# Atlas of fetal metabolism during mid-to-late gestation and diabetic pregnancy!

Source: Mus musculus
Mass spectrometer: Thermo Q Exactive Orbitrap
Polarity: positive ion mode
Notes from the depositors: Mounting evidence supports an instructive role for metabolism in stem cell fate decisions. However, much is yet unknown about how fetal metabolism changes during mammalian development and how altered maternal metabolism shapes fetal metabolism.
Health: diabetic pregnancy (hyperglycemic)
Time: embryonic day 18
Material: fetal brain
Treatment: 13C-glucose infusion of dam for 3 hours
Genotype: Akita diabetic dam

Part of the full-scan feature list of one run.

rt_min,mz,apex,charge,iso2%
19.67,236.863,8.2e3,-,-
19.67,387.962,7.6e3,-,-
19.67,148.096,6.7e3,-,-
19.67,228.885,6.5e3,-,-
19.67,374.774,5.2e3,-,-
19.67,252.840,5.1e3,-,-
19.67,288.195,4.2e3,-,-
19.73,250.842,2.3e4,-,-
19.73,238.890,1.9e4,-,-
19.73,250.896,1.3e4,-,-
19.73,320.835,1.3e4,-,-
19.73,438.749,1.1e4,-,-
19.73,332.841,1.1e4,-,-
19.73,212.851,9.0e3,-,-
19.73,520.692,7.4e3,-,-
19.73,294.885,6.6e3,-,-
19.73,402.781,6.1e3,-,-
19.73,358.800,5.2e3,-,-
19.73,414.787,5.0e3,-,-
19.73,146.117,4.6e3,-,-
19.73,298.853,4.5e3,-,-
19.73,334.787,3.9e3,-,-
19.78,274.857,1.5e4,-,-
19.78,356.802,1.4e4,-,-
19.78,316.814,1.3e4,-,-
19.78,410.818,9.8e3,-,-
19.78,422.774,7.9e3,-,-
19.78,276.855,6.1e3,-,-
19.78,496.731,4.9e3,-,-
19.84,212.126,4.4e4,-,-
19.84,152.920,2.8e4,-,-
19.84,194.876,2.6e4,-,-
19.84,196.878,1.1e4,-,-
19.84,174.895,9.7e3,-,-
19.84,212.940,7.5e3,-,-
19.84,235.902,5.8e3,-,-
19.84,371.988,5.4e3,-,-
19.84,171.172,5.3e3,-,-
19.84,212.911,4.4e3,-,-
19.84,112.076,4.1e3,-,-
19.90,218.891,3.1e4,-,-
19.90,266.865,2.6e4,-,-
19.90,234.869,2.5e4,-,-
19.90,156.945,2.3e4,-,-
19.90,258.883,1.5e4,-,-
19.90,394.844,1.3e4,-,-
19.90,328.864,1.2e4,-,-
19.90,300.840,1.2e4,-,-
19.90,235.956,1.0e4,-,-
19.90,220.889,8.5e3,-,-
19.90,328.873,8.2e3,-,-
19.90,200.935,8.1e3,-,-
19.90,372.862,7.9e3,-,-
19.90,316.867,7.8e3,-,-
19.90,186.123,6.0e3,-,-
19.90,118.052,6.0e3,-,-
19.90,186.045,5.7e3,-,-
19.90,174.148,3.8e3,-,-
19.96,212.010,5.7e4,-,-
19.96,212.174,4.6e4,-,-
19.96,142.026,3.4e4,-,-
19.96,178.902,2.3e4,-,-
19.96,289.933,2.0e4,-,-
19.96,211.956,1.3e4,-,-
19.96,234.922,1.1e4,-,-
19.96,158.921,1.1e4,-,-
19.96,454.811,8.7e3,-,-
19.96,228.006,6.8e3,-,-
19.96,278.911,6.5e3,-,-
19.96,350.846,5.8e3,-,-
19.96,406.850,5.2e3,-,-
19.96,266.906,5.0e3,-,-
19.96,300.893,4.3e3,-,-
19.96,144.138,4.1e3,-,-
19.96,187.107,3.9e3,-,-
20.02,209.068,8.0e4,-,-
20.02,212.128,6.1e4,-,-
20.02,184.919,5.1e4,-,-
20.02,136.946,2.1e4,-,-
20.02,222.916,1.1e4,-,-
20.02,378.872,1.1e4,-,-
20.02,290.917,1.0e4,-,-
20.02,218.042,6.0e3,-,-
20.02,322.901,5.6e3,-,-
20.02,152.923,5.0e3,-,-
20.02,113.060,4.1e3,-,-
20.02,312.024,4.1e3,-,-
20.02,138.944,4.0e3,-,-
20.07,202.917,2.9e4,-,-
20.07,356.888,1.3e4,-,-
20.07,312.899,1.3e4,-,-
20.07,242.909,1.3e4,-,-
20.07,219.929,1.3e4,-,-
20.07,434.866,1.2e4,-,-
20.07,250.891,1.1e4,-,-
20.07,438.837,1.1e4,-,-
20.07,367.910,1.0e4,-,-
20.07,180.904,9.7e3,-,-
20.07,204.915,7.3e3,-,-
20.07,308.881,6.4e3,-,-
20.07,313.932,4.8e3,-,-
20.07,153.050,4.0e3,-,-
20.07,177.085,3.7e3,-,-
20.13,212.063,4.6e4,-,-
20.13,218.895,2.5e4,-,-
20.13,390.876,1.3e4,-,-
20.13,284.866,1.0e4,-,-
20.13,312.890,7.9e3,-,-
20.13,228.909,5.3e3,-,-
20.19,210.071,6.3e3,-,-
20.19,211.067,6.0e3,-,-
20.19,188.091,5.6e3,-,-
20.19,171.120,3.8e3,-,-
20.19,384.219,3.8e3,-,-
20.25,212.059,4.9e4,-,-
20.25,212.118,1.0e4,-,-
20.25,199.014,4.4e3,-,-
20.25,154.086,3.6e3,-,-
20.25,277.198,3.5e3,-,-
20.31,226.936,1.7e4,-,-
20.31,292.907,5.5e3,-,-
20.31,160.108,3.8e3,-,-
20.37,168.946,4.3e4,-,-
20.37,212.051,1.4e4,-,-
20.37,296.917,5.6e3,-,-
20.37,220.924,4.8e3,-,-
20.37,104.082,3.8e3,-,-
20.42,212.178,4.7e4,-,-
20.42,422.862,8.9e3,-,-
20.42,306.927,6.2e3,-,-
20.42,112.051,3.9e3,-,-
20.42,169.085,3.5e3,-,-
20.49,171.172,5.0e3,-,-
20.49,286.200,3.7e3,-,-
20.49,312.999,3.6e3,-,-
20.54,268.892,1.3e4,-,-
20.54,362.896,9.5e3,-,-
20.54,250.932,5.5e3,-,-
20.54,253.146,4.1e3,-,-
20.60,212.062,5.3e4,1,-
20.60,212.125,3.0e4,-,-
20.60,140.971,2.4e4,-,-
20.60,212.132,2.1e4,-,-
20.60,218.948,1.8e4,-,-
20.60,340.914,1.8e4,-,-
20.60,228.950,8.8e3,-,-
20.60,167.147,6.0e3,-,-
20.60,171.088,5.5e3,-,-
20.60,275.956,5.1e3,-,-
20.60,161.050,4.3e3,-,-
20.60,175.107,4.1e3,-,-
20.66,288.194,4.9e3,-,-
20.66,103.087,4.1e3,-,-
20.66,200.200,4.0e3,-,-
20.66,260.911,3.7e3,-,-
20.66,113.060,3.6e3,-,-
20.72,406.886,8.5e3,-,-
20.72,184.961,7.7e3,-,-
20.72,240.047,7.0e3,-,-
20.72,262.937,6.7e3,-,-
20.72,180.964,5.4e3,-,-
20.72,274.935,4.8e3,-,-
20.78,384.904,7.0e3,-,-
20.78,206.943,6.8e3,-,-
20.78,202.143,5.5e3,-,-
20.78,447.345,4.4e3,-,-
20.78,335.905,4.1e3,-,-
20.78,358.887,3.8e3,-,-
20.83,274.943,1.8e4,-,-
20.83,155.990,7.5e3,-,-
20.83,144.043,6.3e3,-,-
20.83,198.961,5.8e3,-,-
20.83,239.148,5.6e3,-,-
20.83,134.081,4.9e3,-,-
20.83,440.874,4.4e3,-,-
20.83,117.091,4.2e3,-,-
20.83,207.072,4.1e3,-,-
20.89,142.948,2.0e4,-,-
20.89,239.013,3.9e3,-,-
20.89,239.931,3.8e3,-,-
20.89,91.054,3.6e3,-,-
20.95,212.177,5.8e4,-,-
20.95,106.972,6.1e3,-,-
20.95,316.990,5.2e3,-,-
20.95,223.979,4.7e3,-,-
20.95,259.962,4.7e3,-,-
20.95,421.320,4.5e3,-,-
20.95,104.099,4.2e3,-,-
20.95,154.086,4.1e3,-,-
21.01,296.925,2.5e4,-,-
21.01,275.977,5.1e3,-,-
21.01,382.199,5.1e3,-,-
21.01,284.294,4.0e3,-,-
21.01,189.148,4.0e3,-,-
21.07,162.070,1.5e4,-,-
21.07,212.068,5.8e3,-,-
21.07,187.096,4.8e3,-,-
21.12,195.982,3.5e4,-,-
21.12,219.982,3.2e4,-,-
21.12,359.920,8.7e3,-,-
